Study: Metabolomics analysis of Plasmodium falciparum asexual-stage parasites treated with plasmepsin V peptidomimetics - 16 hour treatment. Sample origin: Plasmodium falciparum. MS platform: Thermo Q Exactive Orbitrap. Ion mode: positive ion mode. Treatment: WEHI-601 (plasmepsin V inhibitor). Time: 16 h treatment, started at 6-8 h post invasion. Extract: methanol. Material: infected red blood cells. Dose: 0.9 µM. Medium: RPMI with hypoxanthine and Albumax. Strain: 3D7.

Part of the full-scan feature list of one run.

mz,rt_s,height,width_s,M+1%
623.827,10,3.7e4,16,-
780.801,11,4.3e4,27,-
128.963,13,4.2e4,8,-
499.826,16,3.8e4,4,-
1130.725,18,3.9e4,5,-
128.961,21,4.2e4,31,-
1053.760,22,4.0e4,13,-
340.190,24,4.8e4,21,-
227.138,24,3.7e4,14,-
231.185,28,3.6e4,13,-
340.339,29,3.6e4,15,-
128.943,32,4.5e4,22,-
128.967,33,3.8e4,23,-
528.854,36,4.8e4,6,-
128.963,37,4.9e4,32,-
506.873,40,5.4e4,24,-
453.892,40,4.4e4,13,-
128.969,41,6.0e4,9,-
340.178,41,4.8e4,6,-
128.936,41,4.2e4,5,-
1083.753,42,5.1e4,10,-
675.337,42,3.5e4,23,-
195.065,45,4.5e4,18,-
528.855,45,4.0e4,6,-
948.766,47,5.0e4,5,-
748.329,49,5.6e4,7,-
1147.728,49,4.1e4,13,-
927.285,52,4.7e4,14,-
128.943,52,4.3e4,6,-
959.755,54,3.8e4,5,-
875.772,54,3.6e4,5,-
958.282,55,4.0e4,6,-
185.042,55,3.8e4,8,-
128.963,56,3.9e4,9,-
466.843,57,5.7e4,15,-
1242.699,57,5.5e4,10,-
717.830,57,5.4e4,9,-
633.347,57,4.3e4,8,-
452.358,57,3.7e4,11,-
340.327,58,6.0e4,9,-
340.180,58,5.3e4,12,-
128.969,58,4.8e4,8,-
227.212,58,4.4e4,7,-
227.131,58,4.1e4,9,-
453.448,58,3.7e4,10,-
128.943,59,4.1e4,18,-
128.935,62,4.6e4,13,-
843.802,62,3.7e4,12,-
885.293,64,5.1e4,17,-
495.882,67,6.7e4,10,-
226.180,68,4.1e4,6,-
1083.753,69,4.9e4,13,-
169.949,69,3.8e4,7,-
874.301,69,3.7e4,31,-
128.970,71,4.2e4,7,-
381.903,71,3.7e4,5,-
340.203,72,4.2e4,20,-
780.802,73,6.0e4,23,-
340.302,74,6.6e4,50,-
128.963,74,5.3e4,23,-
227.199,74,5.0e4,31,-
969.775,74,4.1e4,18,-
748.329,75,4.7e4,13,-
342.265,75,3.6e4,6,-
464.834,76,5.1e4,9,-
1273.705,76,4.5e4,12,-
801.311,78,4.6e4,13,-
1095.745,78,4.2e4,12,-
581.837,79,4.2e4,8,-
537.874,80,8.5e4,31,-
1147.729,80,5.2e4,13,-
782.774,80,4.5e4,8,-
499.828,81,3.8e4,15,-
1231.707,82,3.7e4,14,-
453.410,83,4.7e4,9,-
398.884,84,6.6e4,188,-
759.319,84,5.1e4,21,-
1011.764,87,3.5e4,25,-
832.311,88,4.4e4,15,-
675.337,88,4.0e4,5,-
623.828,88,3.6e4,12,-
790.321,90,4.5e4,8,69
132.965,90,3.6e4,5,-
475.873,91,4.1e4,22,-
539.847,92,4.2e4,8,-
1125.745,93,3.5e4,17,-
453.409,94,5.0e4,9,-
1074.737,95,7.2e4,33,-
760.792,95,4.7e4,6,-
227.199,95,4.3e4,8,-
348.773,95,3.9e4,6,-
633.347,95,3.9e4,5,-
612.835,96,6.9e4,8,-
128.943,97,4.9e4,30,-
132.964,98,4.7e4,8,-
195.065,98,4.6e4,18,-
352.754,98,4.4e4,11,-
215.128,98,3.6e4,6,-
497.855,99,4.1e4,18,-
132.102,100,3.8e4,7,-
413.289,101,4.4e4,25,-
696.814,101,4.0e4,10,-
349.265,101,3.5e4,3,-
1053.257,102,4.0e4,11,-
1125.745,103,4.2e4,12,-
1011.266,104,3.9e4,10,-
928.756,105,4.8e4,11,-
938.275,105,3.9e4,5,-
832.309,105,3.9e4,10,-
759.820,105,3.9e4,5,-
1231.709,106,5.3e4,6,-
1262.709,106,4.8e4,18,-
251.164,107,6.8e4,8,-
748.329,107,4.6e4,13,-
217.180,107,3.8e4,11,-
682.517,108,4.4e4,17,-
927.782,110,4.1e4,12,-
227.199,110,4.1e4,4,-
948.768,112,7.7e4,6,-
453.277,112,5.4e4,18,-
128.943,112,5.4e4,37,-
1083.757,113,5.1e4,5,-
969.776,114,4.2e4,13,-
464.835,115,4.3e4,8,-
340.302,116,6.6e4,39,-
453.409,116,5.4e4,5,-
128.963,116,5.4e4,13,-
227.199,116,5.3e4,5,-
348.773,116,4.6e4,13,-
874.300,116,3.6e4,18,-
466.844,117,6.8e4,5,-
199.169,117,4.6e4,12,-
196.105,117,4.4e4,5,-
969.275,117,4.1e4,16,-
159.117,117,3.8e4,13,-
373.233,118,5.2e4,19,-
1096.721,120,3.6e4,7,-
453.277,121,5.0e4,13,-
227.152,121,4.1e4,19,-
1012.739,121,4.0e4,10,-
717.332,123,5.1e4,5,-
352.754,123,4.0e4,9,-
550.837,123,3.8e4,8,-
917.766,123,3.5e4,8,-
864.783,124,6.0e4,7,-
128.962,125,4.8e4,17,-
340.179,125,3.6e4,7,-
581.836,126,4.6e4,12,-
340.203,127,3.8e4,28,-
696.817,130,5.9e4,10,-
226.179,130,4.2e4,10,-
528.854,130,4.0e4,7,-
780.800,130,5.1e4,40,-
128.935,130,4.1e4,12,-
1041.766,132,7.7e4,50,-
559.856,132,6.5e4,44,-
1178.732,132,5.7e4,14,-
665.818,132,4.5e4,6,-
250.161,132,3.7e4,7,-
698.791,133,6.7e4,43,-
1262.709,134,4.3e4,10,-
517.865,134,3.9e4,16,-
1053.759,135,4.0e4,12,-
1231.709,137,3.7e4,18,-
329.005,139,5.6e4,20,-
195.065,139,4.7e4,17,-
453.409,139,4.6e4,7,-
340.203,139,4.1e4,4,-
319.903,139,4.0e4,5,-
413.288,139,3.8e4,10,-
927.284,140,5.9e4,8,-
241.154,140,4.5e4,10,-
128.963,140,4.3e4,13,-
340.190,141,3.5e4,9,-
958.284,143,3.8e4,11,-
1221.722,143,3.8e4,4,-
844.773,145,4.8e4,11,-
128.963,145,4.6e4,4,-
664.347,145,4.6e4,15,-
622.356,146,5.4e4,9,-
166.975,146,3.5e4,6,-
1083.754,148,6.0e4,7,-
128.944,148,5.3e4,17,-
128.963,148,4.7e4,10,-
843.801,150,3.7e4,20,-
128.943,151,5.8e4,12,-
227.151,151,4.9e4,5,-
352.754,151,4.0e4,13,-
453.277,152,5.1e4,24,-
1242.699,152,4.0e4,13,-
528.855,152,3.6e4,8,-
193.143,153,3.8e4,26,-
340.225,154,6.0e4,37,-
1032.748,154,5.6e4,8,-
348.772,154,3.6e4,13,-
251.164,154,7.3e4,18,-
495.882,154,5.8e4,8,-
393.311,154,4.4e4,26,-
790.821,154,3.8e4,10,-
843.300,155,4.9e4,57,-
